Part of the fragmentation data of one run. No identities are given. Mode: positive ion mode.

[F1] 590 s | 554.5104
strong (>30%): 211.2189 220.9459 288.9223 332.7225 336.9276 471.7054 551.3632 551.8321 551.8975 552.5615

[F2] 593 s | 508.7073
strong (>30%): 128.1174 177.1056 203.9886 226.2536 226.9515 256.3053 397.2335 441.3002 475.3112 492.5560

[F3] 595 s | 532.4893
strong (>30%): 279.2287 521.8660 529.4183 530.5252
medium (5-30%): 226.9478 465.2153 521.3931 529.3787 530.3670 530.4004

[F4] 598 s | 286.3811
strong (>30%): 97.1010 109.1007 158.1284 164.1546 180.1828 222.9115 251.1582 261.8971 284.2932 284.3335

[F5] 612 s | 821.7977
strong (>30%): 142.0890 226.8834 235.1390 362.9258 430.9098 479.1293 494.5648 622.8889 731.7842 786.5649

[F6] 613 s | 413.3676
strong (>30%): 301.1404 371.1626 410.4726 411.3037
medium (5-30%): 142.0583 220.9351 243.9401 369.1272 372.1664 411.4724

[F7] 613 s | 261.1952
strong (>30%): 156.1012 259.1147 259.2805

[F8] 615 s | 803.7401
strong (>30%): 413.2661
medium (5-30%): 226.9505 301.1412 328.9167 362.9313 410.4725 414.2679 430.9224 451.3727 495.3073

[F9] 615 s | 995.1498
strong (>30%): 522.5973 523.5988
medium (5-30%): 226.9529 252.8774 365.1473 430.9144 446.9004 466.5316 524.5930 908.8011

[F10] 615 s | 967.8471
strong (>30%): 494.5663 495.5705
medium (5-30%): 245.0634 270.9753 288.9269 306.8963 362.9227 420.8878 430.9184 495.3061

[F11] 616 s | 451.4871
strong (>30%): 273.1794 413.2661
medium (5-30%): 162.0509 188.9872 210.2230 380.8708 414.2665 434.9178 448.2764 449.2922

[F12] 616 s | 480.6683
strong (>30%): 128.9572 142.0820 226.2516 256.2977 284.3185 326.7404 360.3304 369.2188 413.2611 430.1920

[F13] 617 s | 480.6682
strong (>30%): 103.0359 251.2469 256.2983 270.2939 270.3168 288.9196 387.2692 413.2623 456.2139 478.5094

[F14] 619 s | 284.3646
strong (>30%): 90.0501 97.1004 105.0715 153.1591 210.2083 220.1457 265.1240 266.2827 267.1527 274.8037

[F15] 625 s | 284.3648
strong (>30%): 45.9302 97.1029 124.0781 141.1676 175.9321 206.8578 216.0318 245.7513 252.2850 273.0711

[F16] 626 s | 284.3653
strong (>30%): 99.1170 123.1177 194.0751 216.9258 245.2025 252.2723 264.1654 266.2837 268.3080 281.8135

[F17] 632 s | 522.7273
strong (>30%): 270.3172
medium (5-30%): 184.8872 520.5790

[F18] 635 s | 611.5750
strong (>30%): 118.0863 122.0963 220.9464 273.1799 289.2407 336.9221 569.3815 576.4005 578.3511 609.9506

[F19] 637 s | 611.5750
strong (>30%): 200.9542 214.1586 226.9504 362.9254 444.8698 473.7868 569.3873 608.8750 609.4702 609.9338

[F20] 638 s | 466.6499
strong (>30%): 99.1350 158.9703 193.1976 226.9515 338.8222 352.8075 416.6558 417.1636 463.2823 463.7703

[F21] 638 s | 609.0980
strong (>30%): 200.9522 223.0927 226.9486 272.2072 283.2619 430.9152 472.9008 545.3731 577.3320 605.4468

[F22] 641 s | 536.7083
strong (>30%): 130.1234 226.9505 270.3128 284.2929 285.3258 290.7931 298.3467 453.7757 471.3438 534.5587

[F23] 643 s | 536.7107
strong (>30%): 128.9617 147.0483 200.9528 227.9549 284.2948 285.3007 336.9263 453.7820 534.3950 534.6047

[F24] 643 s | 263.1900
strong (>30%): 261.1317
medium (5-30%): 90.9912 119.8444 129.9828 134.9751 253.1621 261.2382
weak (<5%): 244.8857

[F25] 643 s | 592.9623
strong (>30%): 307.2598
medium (5-30%): 184.8876 228.9533 252.8769 308.2637 320.8680 353.8524 388.8476 430.9148 457.8437

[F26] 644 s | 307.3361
strong (>30%): 305.1609
medium (5-30%): 99.8694 203.2283 216.8722 240.9036 242.9245 256.8664 263.7586 269.1761 286.9612

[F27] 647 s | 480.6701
strong (>30%): 228.2641 441.2960 442.3040
medium (5-30%): 197.9726 225.2556 226.9531 296.9182 342.1560 342.2775 343.7257

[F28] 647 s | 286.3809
strong (>30%): 284.2941
medium (5-30%): 109.1007 123.1138 179.9986 221.2261 222.2258 237.2180 238.9495 256.8471 257.2457

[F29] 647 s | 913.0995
strong (>30%): 494.5652 495.5672
medium (5-30%): 216.9336 218.9280 226.9487 351.2623 362.9239 431.3267 645.1972 910.6404

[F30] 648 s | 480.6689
strong (>30%): 441.2974 442.3057
medium (5-30%): 153.1687 174.9465 200.0692 209.0452 239.1493 241.1473 443.2969 477.4129

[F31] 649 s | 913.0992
strong (>30%): 494.5652 495.5678
medium (5-30%): 158.9635 226.9535 362.9222 441.3115 496.5691 522.5889 606.9561 909.6638

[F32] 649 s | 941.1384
strong (>30%): 226.9493 494.5621 495.5689 522.5975 523.5968
medium (5-30%): 158.9623 200.9510 430.9140 634.8744 771.8419

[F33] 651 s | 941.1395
strong (>30%): 226.9509 494.5634 522.5980
medium (5-30%): 305.0783 362.9269 430.9131 495.5673 523.5987 634.8755 702.8644

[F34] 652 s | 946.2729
strong (>30%): 494.5668 495.5670
medium (5-30%): 158.9591 226.9503 227.9569 522.6006 523.6013 523.7112 660.8034 809.8631

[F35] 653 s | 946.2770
strong (>30%): 494.5636 495.5657
medium (5-30%): 226.9487 430.9081 438.5030 496.5789 500.8980 522.5911 523.5983 676.8911

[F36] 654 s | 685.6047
strong (>30%): 226.9515 683.4375
medium (5-30%): 158.9684 336.9352 360.2503 416.8671 430.9180 662.8026 682.6188 682.7292

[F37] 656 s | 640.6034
strong (>30%): 158.9610 226.9509 228.9587 295.1600 320.8714 500.9563 609.3755 611.4442 637.7791 638.9605

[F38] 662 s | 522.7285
strong (>30%): 270.3151

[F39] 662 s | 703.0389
strong (>30%): 158.9641 226.9515 362.9258 430.9146
medium (5-30%): 227.9589 498.9079 566.8879 634.8651 699.4873 701.4193

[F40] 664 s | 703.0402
strong (>30%): 158.9632 226.9506 362.9281 430.9133 566.8887
medium (5-30%): 294.9416 431.9162 498.9017 701.3901 701.5125

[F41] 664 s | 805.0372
strong (>30%): 226.9512
medium (5-30%): 146.1148 362.9266 430.9162 498.9001 522.6056 566.8866 634.8704 636.8845 801.6625

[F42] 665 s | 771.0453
strong (>30%): 226.9515 566.8871
medium (5-30%): 90.9736 158.9643 159.9673 336.0072 362.9258 430.9107 498.8975 634.8775

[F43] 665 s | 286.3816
strong (>30%): 121.0688 226.2295 243.8859 257.2451 266.2874 284.2943
medium (5-30%): 156.1003 239.2442 247.0719 251.9149

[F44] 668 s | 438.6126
strong (>30%): 371.1616
medium (5-30%): 166.0899 218.9249 226.9518 238.9123 302.2143 394.4116 398.3531 416.2494 422.3608

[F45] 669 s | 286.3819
strong (>30%): 284.2943
medium (5-30%): 155.1796 184.8922 216.9174 219.2103 243.8768 257.2454 263.9001 268.2938 284.3336

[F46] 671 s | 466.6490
strong (>30%): 97.1028 125.0595 157.0117 226.9565 227.9668 273.1530 322.3196 427.1254 463.2816 464.5215

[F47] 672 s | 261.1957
strong (>30%): 121.0362 121.0735 141.9843 180.9925 190.0823 200.7904 219.8710 259.1144 259.1429 259.2820

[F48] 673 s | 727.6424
strong (>30%): 685.4326 686.4386
medium (5-30%): 213.0127 226.9542 252.8717 456.8252 524.8375 660.4428 687.4398 725.6660

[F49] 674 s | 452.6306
strong (>30%): 187.0333 199.0322 228.2698 229.2689 257.3033 335.1588 385.2431 393.2195 404.8734 416.4366

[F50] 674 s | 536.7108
strong (>30%): 268.3087 284.2956 285.8161 363.1906 371.1742 471.7994 533.3267 534.4257 534.5569 534.5885

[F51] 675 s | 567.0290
strong (>30%): 226.9524 362.9284 430.9158
medium (5-30%): 146.1018 158.9633 294.9377 363.9273 431.9228 498.8983 564.6040

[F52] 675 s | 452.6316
strong (>30%): 158.9676 279.2176 290.1581 371.1701 383.0200 385.1820 385.2350 413.0002 449.1939 450.4875

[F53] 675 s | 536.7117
strong (>30%): 226.9521 270.3127 282.3182 284.2930 330.8488 450.4979 455.3081 492.5551 520.5732 533.3127

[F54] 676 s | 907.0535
strong (>30%): 226.9508 362.9248
medium (5-30%): 294.9411 430.9141 494.5604 566.8957 634.8769 702.8687 770.8431 903.5667

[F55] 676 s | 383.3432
strong (>30%): 342.2212 344.2183
medium (5-30%): 130.9665 187.0604 203.0857 245.1336 259.1499 315.2149 343.2249 345.2258

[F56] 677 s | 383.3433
strong (>30%): 342.2219 344.2223
medium (5-30%): 191.0243 232.1245 245.1744 246.1380 259.1487 315.2136 343.2231 345.2223

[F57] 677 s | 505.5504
strong (>30%): 127.0365 158.9675 184.8869 185.8874 196.9574 256.3000 270.3135 371.1594 438.2473 439.1566

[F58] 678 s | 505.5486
strong (>30%): 101.0038 146.1059 184.8896 243.1287 320.8604 371.1628 410.4363 440.1519 465.3054 503.4996

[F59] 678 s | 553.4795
strong (>30%): 497.2794 498.2824
medium (5-30%): 226.9513 441.2168 499.2859 550.6270 551.0515 551.3476 551.4215 551.6303

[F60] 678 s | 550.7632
strong (>30%): 497.2785 498.2844
medium (5-30%): 100.1159 226.9457 243.9484 442.2064 475.2883 481.2617 547.3306 548.5760

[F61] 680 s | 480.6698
strong (>30%): 144.0997 209.1935 240.2703 242.2840 243.0230 243.2868 415.2144 452.4801 464.5328 478.3962

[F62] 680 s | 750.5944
strong (>30%): 226.9512 709.3802 710.3822 711.3796
medium (5-30%): 216.9185 362.9321 494.5592 746.8432 747.8444 748.8643

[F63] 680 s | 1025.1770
strong (>30%): 494.5653 495.5686
medium (5-30%): 226.9533 310.9303 362.9208 379.9245 430.9148 431.9193 456.8457 496.5732

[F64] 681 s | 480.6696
strong (>30%): 175.9575 241.2704 315.1650 413.2662 441.2997 443.3085 467.9522 477.3909 478.3914 478.5284

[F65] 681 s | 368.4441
strong (>30%): 282.3155 326.3430
medium (5-30%): 134.0190 184.8866 283.3178 327.3416 328.3556 331.3404 352.3548 366.2218

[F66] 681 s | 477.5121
strong (>30%): 151.1876 270.3123 381.2494 429.2947 460.3393 462.4976 474.2921 475.1418 475.2155 475.3054

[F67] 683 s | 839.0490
strong (>30%): 226.9510 566.8890
medium (5-30%): 158.9646 294.9384 362.9277 430.9132 498.8946 702.8671 770.8526 837.5471

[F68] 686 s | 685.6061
strong (>30%): 226.9494 242.9241 295.9484 311.7802 453.2004 494.5680 495.6837 683.4363 683.6517 683.9028

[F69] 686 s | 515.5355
strong (>30%): 193.1189 194.1218 237.1098
medium (5-30%): 175.9532 238.1201 243.9559 310.9131 381.3145 512.8292 515.5375

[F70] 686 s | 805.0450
strong (>30%): 158.9640 226.9510
medium (5-30%): 146.1243 294.9348 362.9292 430.9133 498.8990 566.8969 634.8711 802.6871

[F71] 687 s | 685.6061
strong (>30%): 226.9511 294.9409 495.5771 522.5956 566.8787 683.4328 683.5471 683.6364 685.6019
medium (5-30%): 244.1690

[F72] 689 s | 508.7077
strong (>30%): 184.8843 322.1200 439.1540 505.4219 506.4281 506.5322 506.5709
medium (5-30%): 254.2832 282.3253 341.7217

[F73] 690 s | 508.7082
strong (>30%): 175.1519 256.3025 270.3142 373.1587 439.1471 505.4234 505.5381 506.4269 506.5605 507.1969

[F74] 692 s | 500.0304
strong (>30%): 226.9504
medium (5-30%): 158.9645 227.9541 244.2971 294.9389 362.9294 430.9145 496.5750 497.2718 497.5805

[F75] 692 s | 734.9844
strong (>30%): 226.9525 362.9220 430.9134
medium (5-30%): 158.9644 419.2596 494.5659 498.9004 566.8839 732.5580 732.8323

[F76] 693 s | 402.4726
strong (>30%): 120.0818 132.0805 133.0998 150.0943 184.8874 231.0834 252.9718 265.9607 360.2621 400.3087

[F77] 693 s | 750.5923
strong (>30%): 226.9525 709.3815 710.3889 711.3834 746.8470 747.8503
medium (5-30%): 158.9678 655.3099 712.3817 748.8625

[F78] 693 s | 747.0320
strong (>30%): 709.3815 710.3884
medium (5-30%): 158.9652 226.9483 522.6010 711.3794 743.8470 744.6992 744.8184 745.4534

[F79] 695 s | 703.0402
strong (>30%): 158.9642 226.9512 362.9272 430.9122 498.9023
medium (5-30%): 566.8970 699.4941 699.9841 700.5016 701.4939

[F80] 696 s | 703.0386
strong (>30%): 158.9657 226.9524 430.9142 498.9034
medium (5-30%): 362.9255 566.8884 634.8713 698.9855 699.4886 699.9959

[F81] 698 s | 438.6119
strong (>30%): 162.0074 176.9417 212.0612 226.9488 240.1069 269.9958 371.1606 372.1755 435.2776 436.2662

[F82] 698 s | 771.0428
strong (>30%): 158.9632 226.9516 430.9143 498.9002
medium (5-30%): 135.0070 227.9572 237.1565 362.9241 566.8892 634.8742

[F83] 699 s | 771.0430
strong (>30%): 226.9511 430.9155 498.9016
medium (5-30%): 158.9652 362.9271 522.5928 566.8881 634.8790 767.5296 767.6708

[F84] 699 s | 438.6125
strong (>30%): 148.0002 301.1752 371.1740 372.1670 436.2003

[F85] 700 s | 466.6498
strong (>30%): 226.9523 463.2931 464.5224
medium (5-30%): 213.2368 242.2903 265.9617 285.7997 294.0627 395.3299 463.7781

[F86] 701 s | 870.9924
strong (>30%): 226.9512 566.8879
medium (5-30%): 294.9436 362.9305 430.9154 498.9012 593.2736 634.8677 867.5687 868.6627

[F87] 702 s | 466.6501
strong (>30%): 158.9662 226.9507 242.2840 463.2828 463.7735 464.3789 464.5163
medium (5-30%): 264.9681 368.2281 454.3618

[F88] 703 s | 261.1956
strong (>30%): 159.0702 163.8714 179.1370 180.9953 190.9004 199.1946 259.0360 259.1242 259.1537 259.2795

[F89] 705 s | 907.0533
strong (>30%): 226.9517 362.9254
medium (5-30%): 294.9402 498.9005 522.5899 566.8844 634.8681 702.8687 703.8752 898.8068

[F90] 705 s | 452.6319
strong (>30%): 109.0735 159.0778 188.0411 226.2596 240.2765 261.0247 374.1580 381.8016 383.0039 450.5353

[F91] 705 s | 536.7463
strong (>30%): 95.0841 116.1073 226.9514 237.0398 265.9601 484.9990 492.5455 533.5520 534.4519 534.5688

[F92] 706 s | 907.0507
strong (>30%): 226.9511 430.9126 770.8518
medium (5-30%): 158.9637 158.9850 362.9240 523.6097 566.8966 634.8666 702.8593

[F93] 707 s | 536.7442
strong (>30%): 200.9537 226.9564 228.2303 240.2734 254.2956 259.1124 268.3031 282.3146 533.3516 534.6000

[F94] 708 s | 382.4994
strong (>30%): 130.1161 158.1547 158.9624 165.0912 182.2369 193.1500 301.2947 313.2115 343.2235 380.3898

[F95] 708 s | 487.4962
strong (>30%): 136.1699 191.1369 216.9266 217.0856 218.9158 219.0660 226.9473 259.1659 439.9138 485.2828

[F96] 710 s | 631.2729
strong (>30%): 158.9638 226.9518 362.9271 430.9156
medium (5-30%): 307.3479 352.7996 498.9040 566.9747 573.0362 608.7506

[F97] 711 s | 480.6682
strong (>30%): 226.2657 478.5005 480.6751
medium (5-30%): 158.9624 212.2494 284.2972 390.2260 417.2199 441.3055 478.5393

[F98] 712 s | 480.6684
strong (>30%): 173.1352 196.9965 226.9487 228.2695 254.2831 277.1534 384.4074 393.4361 418.3955 477.3302

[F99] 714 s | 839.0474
strong (>30%): 226.9508 566.8890
medium (5-30%): 294.9450 362.9242 430.9144 498.9015 634.8754 669.9669 702.8597 770.8497

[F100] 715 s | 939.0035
strong (>30%): 226.9502 362.9276
medium (5-30%): 158.9628 294.9413 329.2401 430.9135 522.5922 566.8820 634.8765 770.8608

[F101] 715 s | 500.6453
strong (>30%): 226.9503
medium (5-30%): 158.9633 227.9568 294.9384 362.9241 497.5771
weak (<5%): 88.9563 169.0932 227.8639 430.9153

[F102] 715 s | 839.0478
strong (>30%): 226.9518 430.9160 566.8900 702.8649
medium (5-30%): 158.9642 294.9421 362.9268 498.9050 634.8743 836.7468

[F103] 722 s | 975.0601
strong (>30%): 226.9526 362.9267 430.9153 770.8577
medium (5-30%): 466.5397 494.5717 566.8912 634.8799 702.8676 838.8405

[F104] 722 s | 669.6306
strong (>30%): 158.9620 226.9495 362.9266
medium (5-30%): 160.9756 294.9386 312.3008 430.9144 441.2251 498.8998 530.8428

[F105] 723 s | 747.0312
strong (>30%): 709.3786 710.3824
medium (5-30%): 200.9507 226.9502 583.8817 653.3145 694.3483 709.4523 711.3836
weak (<5%): 494.5726

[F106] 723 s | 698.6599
strong (>30%): 226.9509 362.9283 430.9130 498.9049
medium (5-30%): 158.9658 193.0893 530.8318 566.8874 634.8789 696.6324

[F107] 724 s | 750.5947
strong (>30%): 709.3809 710.3837 711.3804
medium (5-30%): 712.3845 747.8491
weak (<5%): 226.9509 653.3218 694.3519

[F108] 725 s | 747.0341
strong (>30%): 709.3816 710.3839
medium (5-30%): 226.9472 711.3818
weak (<5%): 362.9313 430.9109 695.3511

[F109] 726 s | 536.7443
strong (>30%): 150.1232 200.8524 226.9517 399.1917 492.5537 494.5753 520.5383 520.5724 533.4965 534.5598

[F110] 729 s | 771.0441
strong (>30%): 226.9508
medium (5-30%): 158.9633 294.9427 417.0067 430.9128 473.0726 498.8968 522.5932 566.8875 634.8715

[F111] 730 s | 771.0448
strong (>30%): 226.9509 362.9263 430.9118 498.8976 566.8901
medium (5-30%): 147.1169 158.9614 227.9565 431.9175 473.0741

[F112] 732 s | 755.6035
strong (>30%): 711.3802 712.3834
medium (5-30%): 695.3504 710.3825 713.3860
weak (<5%): 696.3467

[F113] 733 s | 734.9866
strong (>30%): 158.9619 226.9510 430.9110
medium (5-30%): 146.1201 158.8971 294.9408 362.9250 456.3566 522.5965 566.8878

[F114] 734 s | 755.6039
strong (>30%): 711.3806 712.3818
medium (5-30%): 695.3453 710.3831 713.3860
weak (<5%): 714.3857

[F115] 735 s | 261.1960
strong (>30%): 133.0881 174.0923 194.0226 242.8901 248.1213 259.1574

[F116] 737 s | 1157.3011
strong (>30%): 226.9516 494.5662 495.5670
medium (5-30%): 362.9227 430.9105 496.5739 498.9000 907.8381 1021.7849
weak (<5%): 269.9927

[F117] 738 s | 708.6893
strong (>30%): 495.2642 551.3259 663.4523 664.4554
medium (5-30%): 439.2018 496.2653 552.3286 607.3894 665.4579 705.4257

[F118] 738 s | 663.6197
strong (>30%): 439.1995 495.2643 496.2661
medium (5-30%): 158.9615 226.9513 430.9162 497.2693 551.3243 607.3895 608.3995

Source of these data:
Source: Cyanobacteria
Acquired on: maXis
Preparation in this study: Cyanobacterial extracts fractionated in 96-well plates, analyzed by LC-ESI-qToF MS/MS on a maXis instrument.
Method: LC-ESI-qToF MS/MS, maXis
Title: Cyanobacteria
